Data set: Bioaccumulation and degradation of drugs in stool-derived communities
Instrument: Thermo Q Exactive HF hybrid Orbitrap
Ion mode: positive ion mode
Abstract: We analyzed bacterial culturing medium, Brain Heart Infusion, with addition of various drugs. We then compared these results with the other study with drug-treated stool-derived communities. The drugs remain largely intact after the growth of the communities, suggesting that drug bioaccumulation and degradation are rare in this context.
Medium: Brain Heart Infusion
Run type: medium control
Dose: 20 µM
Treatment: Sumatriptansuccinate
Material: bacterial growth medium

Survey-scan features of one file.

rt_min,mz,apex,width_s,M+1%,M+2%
2.72,665.3139,8.1e5,2,-,-
2.72,296.1242,7.9e5,2,-,-
2.72,421.2557,7.8e5,2,-,-
2.72,545.2362,7.6e5,2,-,-
2.72,260.1243,7.5e5,2,-,-
2.72,227.1390,7.2e5,3,-,-
2.72,529.2979,6.8e5,2,-,-
2.72,377.2032,6.7e5,6,-,-
2.72,892.4465,6.6e5,2,103,-
2.72,76.0394,5.6e5,2,-,-
2.72,606.2981,5.1e5,2,-,-
2.72,339.1654,4.5e5,5,-,-
2.72,143.0816,4.4e5,2,-,-
2.72,98.0604,4.4e5,4,-,-
2.72,393.1785,4.2e5,2,-,-
2.72,259.1409,4.1e5,3,-,-
2.72,826.5029,3.9e5,2,-,-
2.72,382.1609,3.4e5,5,-,-
2.72,593.3120,3.3e5,2,-,-
2.72,276.1555,4.5e6,2,9,-
2.72,304.1504,3.8e6,4,12,-
2.72,348.1768,3.5e6,4,16,-
2.72,456.3183,2.3e6,3,21,-
2.72,571.3089,2.2e6,2,34,-
2.72,95.0607,1.6e6,2,-,-
2.72,301.1507,1.6e6,3,-,-
2.72,381.1870,1.5e6,4,-,-
2.72,422.2136,1.4e6,3,-,-
2.72,337.1607,1.4e6,2,-,-
2.72,359.1927,1.2e6,3,-,-
2.72,458.2248,1.1e6,3,-,-
2.72,472.2395,7.6e5,5,-,-
2.72,430.3024,7.4e5,9,-,-
2.72,413.2031,7.3e5,2,-,-
2.72,835.4180,6.6e5,2,-,-
2.72,419.2436,6.1e5,4,-,-
2.72,274.1518,5.9e5,6,-,-
2.72,272.1243,5.7e5,2,-,-
2.72,278.1240,5.0e5,4,-,-
2.72,423.2599,4.9e5,4,-,-
2.72,461.2242,4.5e5,4,-,-
2.72,263.1504,4.1e5,2,-,-
2.72,608.2966,4.0e5,2,-,-
2.72,540.3174,3.4e5,4,-,-
2.73,430.2297,4.1e6,2,20,-
2.73,390.1871,3.3e6,2,18,-
2.73,528.2663,2.2e6,3,30,-
2.73,431.2136,1.7e6,4,-,-
2.73,662.3259,1.6e6,2,35,-
2.73,488.2877,1.5e6,2,27,-
2.73,134.0812,1.4e6,2,-,-
2.73,162.0761,1.1e6,3,-,-
2.73,868.4054,1.1e6,2,-,-
2.73,188.0916,6.8e5,2,-,-
2.73,282.1814,6.6e5,2,-,-
2.73,409.2196,6.2e5,2,-,-
2.73,387.1512,5.2e5,2,-,-
2.73,354.2134,5.1e5,2,-,-
2.73,472.2044,4.7e5,3,-,-
2.73,158.0813,3.3e5,3,-,-
2.74,244.6471,2.6e6,2,30,-
2.74,110.0715,1.9e6,3,-,-
2.74,450.2561,1.5e6,3,-,-
2.74,559.3276,1.1e6,2,-,-
2.74,284.1968,9.9e5,2,-,-
2.74,516.2664,8.3e5,3,-,-
2.74,471.2564,8.0e5,4,-,-
2.74,224.1129,5.3e5,3,-,-
2.74,239.1139,5.2e5,5,-,-
2.74,424.1927,5.1e5,2,-,-
2.74,609.2279,4.7e5,2,-,-
2.74,223.1554,4.6e5,3,-,-
2.74,219.0976,4.3e5,2,-,-
2.74,266.1864,4.4e6,3,16,-
2.74,357.1770,3.3e6,2,-,-
2.74,91.5521,2.2e6,2,-,-
2.74,212.1758,1.5e6,2,-,-
2.74,91.5540,1.5e6,2,-,-
2.74,416.2867,1.5e6,4,24,-
2.74,251.1504,1.4e6,2,-,-
2.74,478.2301,1.2e6,2,28,-
2.74,64.7019,7.3e5,2,-,-
2.74,284.1219,7.2e5,2,-,-
2.74,393.2500,6.8e5,3,-,-
2.74,322.1433,6.3e5,2,-,-
2.74,386.2034,5.8e5,5,-,-
2.74,338.1354,5.7e5,4,-,-
2.74,288.1665,5.6e5,3,-,-
2.74,654.8617,4.5e5,2,-,-
2.74,388.1954,4.2e5,2,-,-
2.74,234.1237,4.1e5,2,-,-
2.74,447.2085,3.8e5,4,-,-
2.74,91.8030,3.7e5,2,-,-
2.74,240.1707,3.5e5,2,-,-
2.75,310.1399,2.9e6,2,-,-
2.75,595.3201,1.7e6,2,26,-
2.75,157.0972,1.6e6,2,-,-
2.75,543.2773,1.3e6,2,26,-
2.75,129.1024,1.1e6,2,-,-
2.75,316.1506,1.1e6,3,-,-
2.75,275.1351,1.0e6,2,-,-
2.75,474.3286,6.1e5,2,-,-
2.75,242.1249,5.2e5,2,-,-
2.75,661.2856,4.3e5,2,-,-
2.75,496.7622,4.0e5,3,-,-
2.76,359.2653,4.0e6,6,18,-
2.76,360.1501,2.3e6,3,-,-
2.76,573.3146,2.1e6,3,29,-
2.76,231.1107,1.7e6,2,-,-
2.76,263.1139,1.3e6,2,-,-
2.76,361.2083,1.2e6,5,-,-
2.76,659.3361,9.5e5,2,-,-
2.76,179.1285,9.4e5,4,-,-
2.76,459.2201,9.2e5,2,-,-
2.76,375.2390,8.4e5,2,-,-
2.76,328.1979,7.8e5,3,-,-
2.76,562.2723,7.6e5,3,-,-
2.76,295.2496,6.7e5,2,-,-
2.76,279.1452,5.8e5,3,-,-
2.76,182.9853,5.8e5,12,-,-
2.76,265.1297,4.7e5,2,-,-
2.76,674.2990,4.1e5,2,-,-
2.76,336.2283,3.5e6,2,14,-
2.76,374.6888,3.3e6,3,-,-
2.76,142.0976,3.2e6,3,-,-
2.76,345.2498,3.0e6,2,-,-
2.76,557.3662,1.6e6,3,-,-
2.76,422.2498,1.6e6,3,-,-
2.76,687.3326,1.2e6,3,76,-
2.76,287.1173,1.2e6,2,-,-
2.76,446.2250,1.1e6,4,-,-
2.76,385.2561,8.4e5,6,-,-
2.76,515.2830,7.5e5,6,-,-
2.76,254.6479,6.3e5,2,-,-
2.76,193.1316,6.1e5,4,-,-
2.76,638.4234,5.1e5,4,-,-
2.76,647.3246,4.7e5,2,-,-
2.77,334.1609,4.6e6,3,14,-
2.77,465.1654,4.0e6,2,17,-
2.77,149.0267,3.6e6,2,-,-
2.77,368.2299,2.9e6,2,-,-
2.77,253.0934,2.8e6,2,-,-
2.77,233.1497,2.5e6,2,-,-
2.77,383.2040,1.7e6,3,-,-
2.77,274.0921,1.7e6,8,-,-
2.77,653.3616,1.6e6,2,-,-
2.77,304.1616,1.3e6,2,-,-
2.77,357.1884,1.3e6,2,-,-
2.77,188.0353,1.2e6,2,-,-
2.77,722.3180,1.1e6,3,42,-
2.77,334.1439,8.5e5,2,-,-
2.77,432.2083,8.1e5,4,-,-
2.77,499.2593,7.5e5,2,51,-
2.77,167.0527,6.0e5,2,-,-
2.77,429.7312,6.0e5,3,-,-
2.77,248.1132,5.7e5,2,-,-
2.77,718.3612,4.9e5,2,-,-
2.77,309.1294,3.8e5,2,-,-
2.78,376.1717,2.5e6,5,19,-
2.78,364.1615,2.2e6,2,-,-
2.78,231.0977,2.0e6,2,-,-
2.78,487.2164,1.2e6,2,-,-
2.78,180.0866,8.7e5,2,-,-
2.78,327.1662,8.3e5,6,-,-
2.78,303.1455,8.2e5,2,-,-
2.78,253.1295,5.4e5,4,-,-
2.78,409.1820,4.5e5,3,-,-
2.78,368.1462,3.7e5,2,-,-
2.78,232.1292,4.6e6,2,11,-
2.78,230.1862,4.0e6,2,11,-
2.78,340.1981,3.9e6,3,17,-
2.78,328.6939,1.7e6,3,26,-
2.78,502.2512,1.4e6,3,-,-
2.78,693.2488,1.1e6,2,-,-
2.78,256.9454,7.8e5,2,-,-
2.78,333.1659,6.7e5,3,-,-
2.78,574.1295,3.7e5,2,-,-
2.79,184.0733,3.7e6,2,-,-
2.79,389.2034,3.2e6,2,-,-
2.79,656.3805,3.1e6,3,36,-
2.79,519.2295,3.0e6,2,-,-
2.79,125.0001,2.6e6,2,-,-
2.79,263.1063,2.6e6,3,-,-
2.79,545.3078,2.5e6,2,-,-
2.79,357.2498,2.4e6,4,-,-
2.79,198.1237,1.7e6,2,-,-
2.79,612.3004,1.6e6,2,-,-
2.79,64.7777,1.4e6,2,-,-
2.79,265.0851,1.3e6,3,-,-
2.79,408.1975,1.2e6,4,-,-
2.79,423.2601,1.2e6,2,-,-
2.79,650.3685,1.1e6,1,-,-
2.79,440.2257,1.0e6,1,-,-
2.79,433.1930,1.0e6,3,-,-
2.79,64.7787,1.0e6,2,-,-
2.79,467.2619,9.3e5,2,-,-
2.79,551.2906,9.0e5,4,-,-
2.79,573.2886,8.8e5,3,-,-
2.79,424.2193,8.0e5,3,-,-
2.79,523.2262,7.4e5,2,-,-
2.79,454.1936,6.5e5,3,-,-
2.79,101.0713,6.3e5,2,-,-
2.79,404.2138,6.3e5,3,-,-
2.79,449.2239,6.3e5,2,-,-
2.79,316.1630,6.2e5,2,-,-
2.79,430.2776,5.8e5,5,-,-
2.79,446.1882,5.5e5,2,-,-
2.79,136.0619,5.2e5,7,-,-
2.79,390.7523,4.9e5,2,-,-
2.79,484.2665,4.7e5,4,-,-
2.80,375.1880,2.6e6,5,-,-
2.80,477.2194,2.4e6,2,-,-
2.80,329.1824,2.0e6,3,-,-
2.80,361.1982,1.5e6,3,-,-
2.80,256.9530,1.2e6,3,-,-
2.80,259.2751,1.2e6,3,-,-
2.80,338.1827,1.0e6,1,-,-
2.80,158.1177,9.5e5,10,-,-
2.80,292.1502,7.3e5,6,-,-
2.80,423.2356,5.6e5,8,-,-
2.80,836.9288,5.5e5,2,-,-
2.80,490.2514,3.8e5,7,-,-
2.80,437.2508,3.5e6,5,18,-
2.80,109.0690,3.3e6,2,-,-
2.80,333.1920,3.0e6,3,19,-
2.80,252.1709,2.1e6,3,-,-
2.80,83.0608,1.2e6,3,-,-
2.80,296.1603,9.1e5,1,-,-
2.80,608.2959,8.9e5,2,-,-
2.80,61.0317,8.0e5,2,-,-
2.80,780.4985,7.5e5,2,-,-
2.80,442.2777,6.2e5,6,-,-
2.80,65.0496,5.9e5,5,-,-
2.80,245.1263,5.8e5,3,-,-
2.80,297.1079,5.7e5,2,-,-
2.80,394.1281,4.2e5,2,-,-
2.80,488.2520,3.9e5,3,-,-
2.81,325.0430,1.8e6,2,-,-
2.81,428.2870,1.7e6,4,-,-
2.81,274.1397,1.4e6,6,-,-
2.81,227.1028,1.0e6,3,-,-
2.81,606.2616,9.7e5,2,-,-
2.81,226.1550,8.9e5,3,-,-
2.81,72.0499,6.5e5,5,-,-
2.81,63.2034,6.5e5,1,-,-
2.81,660.3205,6.5e5,3,-,-
2.81,98.0240,6.4e5,2,-,-
2.81,61.0326,6.2e5,3,-,-
2.81,156.0769,5.9e5,3,-,-
2.81,488.3076,5.6e5,7,-,-
2.81,303.1551,4.8e5,3,-,-
2.82,319.1402,2.5e6,2,-,-
2.82,362.1560,2.5e6,2,-,-
2.82,588.2988,1.5e6,3,44,-
2.82,398.2042,1.4e6,2,-,-
2.82,248.1242,1.4e6,3,-,-
2.82,453.2458,1.3e6,4,-,-
2.82,199.0826,1.3e6,2,-,-
2.82,387.1991,1.2e6,2,-,-
2.82,192.0867,1.2e6,5,-,-
2.82,390.1977,1.1e6,1,-,-
2.82,74.0242,9.0e5,4,-,-
2.82,531.2775,9.0e5,3,-,-
2.82,299.1005,8.7e5,2,-,-
2.82,134.0579,8.5e5,2,-,-
2.82,377.2033,7.3e5,1,-,-
2.82,65.0485,7.2e5,5,-,-
2.82,486.2334,6.4e5,2,-,-
2.82,391.1823,6.4e5,5,-,-
2.82,261.1941,5.5e5,3,-,-
2.82,72.0511,4.9e5,4,-,-
2.82,90.0554,4.7e6,16,9,-
2.82,631.3233,4.2e6,2,34,-
2.82,385.1291,3.1e6,2,-,-
2.82,151.0794,2.3e6,2,-,-
2.82,302.1350,1.6e6,3,-,-
2.82,436.2404,1.4e6,2,-,-
2.82,149.0576,1.2e6,2,-,-
2.82,131.0340,9.4e5,2,-,-
2.82,393.2245,9.0e5,2,-,-
2.82,599.8568,8.5e5,2,-,-
2.82,504.2295,8.4e5,2,-,-
2.82,70.0293,8.3e5,2,-,-
2.82,150.0762,7.5e5,2,-,-
2.82,377.2214,6.9e5,2,-,-
2.82,155.0428,6.3e5,2,-,-
2.82,457.2404,5.7e5,5,-,-
2.82,359.1561,5.7e5,2,-,-
2.82,483.2564,5.1e5,3,-,-
2.82,472.0968,5.0e5,1,-,-
2.82,346.1613,4.5e5,2,-,-
2.83,359.2404,4.4e6,4,14,-
2.83,389.2508,2.8e6,2,22,-
2.83,201.0871,2.8e6,2,-,-
2.83,275.1253,1.9e6,2,-,-
2.83,620.2779,1.9e6,2,-,-
2.83,343.1728,1.7e6,2,-,-
2.83,678.3204,1.6e6,2,36,-
2.83,189.0870,1.3e6,2,-,-
2.83,402.2715,1.2e6,4,-,-
2.83,289.1508,1.1e6,5,-,-
2.83,417.1983,6.7e5,3,-,-
2.83,171.0764,6.4e5,2,-,-
2.83,85.0289,5.7e5,2,-,-
2.83,647.3611,4.9e5,2,-,-
2.83,159.0766,4.5e6,4,-,-
2.83,203.1393,4.3e6,2,-,-
2.83,188.1758,3.8e6,3,-,-
2.83,301.1508,3.4e6,2,-,-
2.83,238.1551,2.6e6,2,-,-
2.83,566.2938,2.0e6,2,40,-
2.83,283.6505,1.7e6,2,30,-
2.83,345.1773,1.4e6,2,-,-
2.83,379.2089,1.3e6,3,-,-
2.83,359.1925,1.2e6,2,-,-
2.83,419.1774,1.0e6,5,-,-
2.83,354.2139,9.9e5,2,-,-
2.83,239.1391,9.2e5,4,-,-
2.83,218.1864,9.1e5,2,-,-
2.83,371.2404,6.8e5,3,-,-
2.83,388.2191,6.1e5,2,-,-
2.83,272.1243,5.8e5,2,-,-
2.83,113.0712,4.4e5,2,-,-
2.83,501.3148,3.4e5,2,-,-
2.83,235.1191,3.3e5,3,-,-
2.84,204.0981,2.6e6,2,-,-
2.84,282.1185,2.5e6,4,-,-
2.84,131.1293,2.1e6,2,-,-
2.84,458.2245,2.1e6,3,23,-
2.84,364.1538,1.9e6,2,-,-
2.84,212.1395,1.7e6,2,-,-
2.84,447.2276,1.5e6,2,-,-
2.84,198.0528,1.5e6,2,-,-
2.84,373.2560,1.4e6,3,-,-
2.84,415.1940,1.4e6,2,26,-
2.84,408.2344,1.1e6,3,-,-
2.84,312.1666,9.5e5,2,-,-
2.84,228.1709,8.4e5,2,-,-
2.84,370.2087,8.0e5,8,-,-
2.84,186.1239,7.5e5,2,-,-
2.84,254.1502,6.8e5,2,-,-
2.84,649.8646,6.4e5,3,-,-
2.84,460.3129,5.7e5,3,-,-
2.84,338.1381,5.2e5,2,-,-
2.84,99.3035,5.1e5,2,-,-
2.84,458.2972,5.0e5,4,-,-
2.84,446.2983,4.7e5,4,-,-
2.84,99.3055,4.1e5,2,-,-
2.84,545.2575,4.0e5,2,-,-
2.85,326.1825,4.4e6,2,13,-
2.85,170.0925,3.8e6,2,-,-
2.85,454.3027,3.2e6,2,23,-
2.85,274.2127,3.0e6,2,-,-
2.85,713.4197,2.3e6,2,36,-
2.85,227.6549,1.9e6,3,31,-
2.85,343.2344,1.5e6,4,-,-
2.85,365.2185,9.3e5,3,-,-
2.85,164.1289,9.2e5,2,-,-
2.85,533.2683,9.0e5,2,53,-
2.85,374.2038,6.5e5,4,-,-
2.85,272.1971,4.8e5,4,-,-
2.85,189.1235,3.9e5,5,-,-
2.85,473.3091,3.7e5,4,-,-
2.85,411.2356,3.7e5,2,-,-
2.85,552.2306,4.7e6,2,27,-
2.85,644.3075,4.4e6,2,36,-
2.85,290.1349,4.1e6,2,13,-
2.85,341.2185,3.2e6,2,11,-
2.85,723.3651,2.7e6,2,104,-
2.85,315.1662,2.2e6,2,-,-
2.85,403.2303,1.7e6,8,21,-
2.85,511.2505,1.6e6,2,24,-
2.85,213.1711,1.5e6,2,-,-
2.85,278.1350,1.3e6,3,-,-
2.85,519.2930,1.3e6,2,25,-
2.85,502.2989,1.2e6,2,-,-
2.85,211.1078,1.1e6,2,-,-
2.85,351.2030,1.0e6,3,-,-
2.85,157.1337,7.8e5,2,-,-
2.85,385.2201,6.9e5,2,-,-
2.85,131.3328,6.9e5,2,-,-
2.85,395.7451,6.6e5,2,-,-
2.85,582.2892,6.3e5,2,-,-
2.85,251.6530,5.3e5,2,-,-
2.85,405.7818,5.0e5,2,-,-
2.85,264.1689,4.8e5,4,-,-
2.85,757.3748,4.8e5,2,-,-
2.85,427.2300,4.6e5,5,-,-
2.85,131.3358,4.6e5,3,-,-
2.85,137.6100,4.3e5,2,-,-
2.85,558.2886,3.9e5,3,-,-
2.85,182.9853,3.9e5,4,-,-
2.86,361.2448,4.7e6,4,17,-
2.86,334.1610,4.3e6,2,16,-
2.86,252.1079,3.9e6,4,11,-
2.86,463.2040,2.4e6,2,19,-
2.86,234.0974,2.1e6,5,-,-
2.86,387.1876,1.9e6,2,-,-
2.86,348.0707,1.6e6,2,-,-
2.86,443.2182,1.6e6,3,49,-
